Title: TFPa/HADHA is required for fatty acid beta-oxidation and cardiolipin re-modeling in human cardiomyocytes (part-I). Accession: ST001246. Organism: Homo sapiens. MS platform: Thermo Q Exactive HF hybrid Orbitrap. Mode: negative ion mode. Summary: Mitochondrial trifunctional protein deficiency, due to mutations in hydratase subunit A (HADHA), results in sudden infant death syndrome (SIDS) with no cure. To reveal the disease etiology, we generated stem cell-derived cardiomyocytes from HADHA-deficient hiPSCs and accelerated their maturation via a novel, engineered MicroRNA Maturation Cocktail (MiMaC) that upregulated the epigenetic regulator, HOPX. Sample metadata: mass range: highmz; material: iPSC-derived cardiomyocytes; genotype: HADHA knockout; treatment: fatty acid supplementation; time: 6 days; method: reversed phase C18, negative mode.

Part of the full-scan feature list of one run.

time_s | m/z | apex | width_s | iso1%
323 | 1557.126 | 4.1e4 | 5 | -
323 | 1575.212 | 3.5e4 | 2 | 91
323 | 1466.059 | 2.7e4 | 5 | 73
323 | 1915.418 | 2.6e4 | 2 | -
323 | 1580.487 | 2.1e4 | 4 | -
323 | 1279.995 | 2.0e4 | 6 | -
323 | 1938.934 | 6.4e4 | 2 | 178
323 | 1580.418 | 6.1e4 | 3 | -
323 | 1914.933 | 4.9e4 | 4 | -
323 | 1577.025 | 4.5e4 | 1 | -
323 | 1738.161 | 2.1e4 | 1 | -
323 | 1289.048 | 1.9e4 | 2 | 87
323 | 1612.185 | 2.8e4 | 4 | 108
324 | 1470.088 | 1.8e4 | 2 | 78
324 | 1504.129 | 1.1e5 | 4 | 83
324 | 1914.423 | 9.4e4 | 4 | -
324 | 1663.181 | 4.9e4 | 5 | -
324 | 1578.481 | 4.0e4 | 4 | 161
324 | 1941.435 | 4.0e4 | 2 | -
324 | 1737.160 | 3.3e4 | 2 | -
324 | 1569.175 | 3.1e4 | 5 | -
324 | 1941.951 | 2.0e4 | 2 | -
324 | 1577.923 | 9.9e4 | 4 | 118
324 | 1578.548 | 2.1e4 | 3 | -
324 | 1957.954 | 1.9e4 | 2 | 179
324 | 1581.417 | 1.8e4 | 2 | -
325 | 1563.154 | 2.0e4 | 2 | -
325 | 1959.954 | 1.7e4 | 2 | -
325 | 1507.139 | 2.0e4 | 2 | -
325 | 1503.113 | 6.6e4 | 4 | -
326 | 1362.936 | 1.9e4 | 1 | -
326 | 1351.939 | 1.2e5 | 3 | 159
326 | 1475.065 | 6.9e4 | 2 | -
326 | 1731.728 | 5.6e4 | 3 | 246
326 | 1736.153 | 3.7e4 | 4 | -
326 | 1945.304 | 3.4e4 | 3 | 146
326 | 1490.060 | 3.2e4 | 2 | 114
326 | 1622.204 | 2.2e4 | 2 | 88
326 | 1463.072 | 2.1e4 | 1 | -
326 | 1541.074 | 1.9e4 | 2 | -
326 | 1264.834 | 2.2e4 | 3 | -
326 | 1646.155 | 8.0e4 | 6 | 116
326 | 1649.160 | 2.4e4 | 1 | -
327 | 1745.241 | 3.0e4 | 2 | 109
327 | 1453.095 | 2.0e4 | 3 | -
327 | 1964.447 | 1.9e4 | 3 | 94
327 | 1964.946 | 1.9e4 | 2 | -
327 | 1376.949 | 1.9e4 | 3 | 168
327 | 1278.036 | 1.3e5 | 2 | 89
327 | 1328.051 | 6.8e4 | 2 | 95
327 | 1589.190 | 3.5e4 | 3 | -
327 | 1364.947 | 3.4e4 | 2 | 135
327 | 1696.171 | 3.3e4 | 3 | 91
327 | 1757.240 | 2.8e4 | 2 | 111
327 | 1758.747 | 2.2e4 | 3 | -
327 | 1532.093 | 2.2e4 | 4 | 88
327 | 1356.101 | 2.1e4 | 4 | 91
327 | 1977.449 | 2.0e4 | 3 | -
327 | 1951.938 | 1.9e4 | 2 | 122
327 | 1390.961 | 1.8e4 | 3 | -
328 | 1559.123 | 1.3e5 | 3 | 89
328 | 1312.056 | 1.3e5 | 4 | 80
328 | 1516.074 | 7.7e4 | 4 | 93
328 | 1686.189 | 7.0e4 | 5 | 89
328 | 1546.122 | 5.4e4 | 3 | 88
328 | 1672.173 | 4.9e4 | 6 | 100
328 | 1598.140 | 3.9e4 | 7 | 92
328 | 1710.188 | 3.6e4 | 3 | 118
328 | 1479.985 | 2.5e4 | 7 | -
328 | 1952.444 | 2.2e4 | 2 | -
328 | 1783.755 | 2.2e4 | 2 | -
328 | 1783.251 | 2.1e4 | 2 | -
328 | 1389.955 | 2.0e4 | 2 | 174
328 | 1759.243 | 1.9e4 | 2 | -
328 | 1440.045 | 1.9e4 | 3 | 93
328 | 1236.025 | 1.1e5 | 3 | 89
328 | 1260.024 | 7.3e4 | 4 | 83
328 | 1664.187 | 7.2e4 | 3 | 87
328 | 1505.079 | 2.2e4 | 1 | -
328 | 1770.750 | 1.8e4 | 3 | 114
328 | 1300.056 | 5.8e4 | 4 | 90
328 | 1736.203 | 4.4e4 | 3 | 107
328 | 1704.217 | 4.1e4 | 3 | 103
328 | 1690.193 | 2.2e4 | 4 | 82
328 | 1971.323 | 1.9e4 | 3 | -
328 | 1573.134 | 1.7e4 | 3 | -
329 | 1610.169 | 2.5e4 | 3 | -
329 | 1557.154 | 2.3e4 | 2 | -
329 | 1666.201 | 6.8e4 | 4 | 77
329 | 1382.118 | 6.0e4 | 3 | 91
329 | 1650.167 | 2.6e4 | 4 | 91
329 | 1978.458 | 2.1e4 | 3 | 91
329 | 1965.956 | 1.9e4 | 4 | 61
329 | 1712.205 | 8.7e4 | 6 | 95
329 | 1574.132 | 8.5e4 | 7 | 101
329 | 1608.168 | 8.0e4 | 3 | -
329 | 1722.189 | 4.0e4 | 4 | 105
329 | 1459.062 | 3.0e4 | 5 | -
329 | 1494.078 | 2.8e4 | 3 | -
329 | 1563.205 | 2.1e4 | 2 | -
330 | 1577.226 | 4.0e4 | 2 | -
330 | 1991.469 | 2.4e4 | 3 | 76
330 | 1417.047 | 2.3e4 | 2 | -
330 | 1520.095 | 2.3e4 | 2 | -
330 | 1684.175 | 2.3e4 | 5 | 91
330 | 1379.461 | 1.8e4 | 3 | -
330 | 1698.188 | 9.1e4 | 5 | 113
330 | 1609.150 | 4.9e4 | 4 | -
330 | 1624.160 | 4.1e4 | 5 | 100
330 | 1659.173 | 2.6e4 | 2 | -
330 | 1368.102 | 2.2e4 | 3 | 91
330 | 1626.170 | 1.0e5 | 5 | 76
330 | 1674.174 | 3.7e4 | 5 | 37
330 | 1408.040 | 3.2e4 | 2 | 87
330 | 1689.185 | 2.6e4 | 2 | -
330 | 1521.155 | 2.5e4 | 2 | -
330 | 1648.149 | 2.0e4 | 3 | 91
330 | 1279.990 | 1.9e4 | 2 | -
330 | 1457.144 | 1.9e4 | 2 | -
330 | 1275.830 | 3.0e4 | 3 | 89
330 | 1416.044 | 1.7e4 | 3 | -
331 | 1466.050 | 7.1e4 | 3 | 100
331 | 1567.110 | 2.2e4 | 3 | -
331 | 1594.115 | 1.8e4 | 3 | 87
331 | 1473.111 | 1.8e4 | 4 | -
331 | 1449.138 | 5.3e4 | 3 | -
331 | 1464.036 | 2.5e4 | 2 | 82
332 | 1452.131 | 1.3e5 | 3 | 81
332 | 1249.814 | 8.9e4 | 3 | 75
332 | 1572.217 | 4.1e4 | 4 | 101
332 | 1566.113 | 2.6e4 | 2 | -
332 | 1568.117 | 2.3e4 | 3 | -
332 | 1472.103 | 2.0e4 | 3 | -
332 | 1329.928 | 1.9e4 | 3 | 100
332 | 1570.101 | 6.5e4 | 3 | 87
332 | 1638.207 | 5.4e4 | 4 | 95
332 | 1497.115 | 5.1e4 | 2 | -
332 | 1612.191 | 5.0e4 | 4 | 92
332 | 1463.074 | 4.0e4 | 5 | -
332 | 1363.060 | 2.5e4 | 3 | 98
332 | 1464.132 | 8.1e4 | 2 | 95
332 | 1480.133 | 2.9e4 | 3 | 31
332 | 1599.165 | 2.5e4 | 1 | -
332 | 1499.141 | 2.2e4 | 3 | -
333 | 1538.142 | 1.0e5 | 2 | 35
333 | 1507.063 | 1.3e5 | 3 | -
333 | 1658.225 | 6.1e4 | 3 | 39
333 | 1531.145 | 5.2e4 | 2 | -
333 | 1563.152 | 4.1e4 | 2 | -
333 | 1644.211 | 2.9e4 | 2 | 46
333 | 1622.129 | 2.7e4 | 3 | -
333 | 1556.150 | 1.1e5 | 2 | -
333 | 1620.108 | 4.5e4 | 3 | -
333 | 1498.134 | 3.8e4 | 5 | -
333 | 1553.373 | 1.8e4 | 2 | -
334 | 1301.060 | 2.2e4 | 3 | -
334 | 1280.056 | 1.0e5 | 4 | 83
334 | 1621.120 | 5.0e4 | 3 | -
334 | 1327.809 | 2.2e4 | 5 | 87
334 | 1610.137 | 7.2e4 | 7 | -
334 | 1490.059 | 2.6e4 | 5 | -
334 | 1480.073 | 6.3e4 | 4 | -
334 | 1380.939 | 4.3e4 | 3 | -
334 | 1482.077 | 3.0e4 | 4 | -
334 | 1290.878 | 3.0e4 | 4 | -
334 | 1552.368 | 2.0e4 | 3 | -
335 | 1460.072 | 1.3e5 | 4 | 90
335 | 1470.140 | 3.0e4 | 2 | 105
335 | 1533.852 | 7.3e4 | 3 | 97
335 | 1367.841 | 5.4e4 | 4 | 84
335 | 1611.142 | 5.3e4 | 7 | -
335 | 1632.050 | 4.1e4 | 4 | 91
335 | 1491.048 | 3.5e4 | 4 | -
335 | 1441.030 | 2.9e4 | 8 | 99
335 | 1314.071 | 2.5e4 | 3 | 100
335 | 1660.153 | 2.3e4 | 6 | 117
335 | 1337.890 | 2.0e4 | 2 | 113
335 | 1307.819 | 1.0e5 | 5 | 78
335 | 1341.826 | 9.9e4 | 5 | 73
335 | 1531.098 | 9.8e4 | 4 | -
335 | 1413.078 | 9.5e4 | 4 | 97
335 | 1534.318 | 7.5e4 | 3 | 90
335 | 1356.082 | 5.9e4 | 3 | 95
335 | 1481.074 | 5.6e4 | 4 | -
335 | 1265.855 | 4.3e4 | 4 | 89
335 | 1379.932 | 3.6e4 | 4 | -
335 | 1291.882 | 3.5e4 | 4 | 59
335 | 1534.385 | 3.0e4 | 3 | -
335 | 1381.944 | 2.8e4 | 3 | 47
335 | 1303.066 | 2.6e4 | 3 | -
335 | 1404.965 | 2.1e4 | 2 | 73
336 | 1309.828 | 3.7e4 | 4 | 41
336 | 1510.860 | 2.4e4 | 2 | -
336 | 1443.035 | 2.4e4 | 1 | -
337 | 1588.129 | 6.8e4 | 4 | -
337 | 1540.124 | 6.7e4 | 4 | 57
337 | 1565.116 | 2.8e4 | 2 | -
337 | 1389.076 | 2.7e4 | 4 | 98
337 | 1595.211 | 2.5e4 | 2 | 108
337 | 1369.850 | 2.4e4 | 4 | -
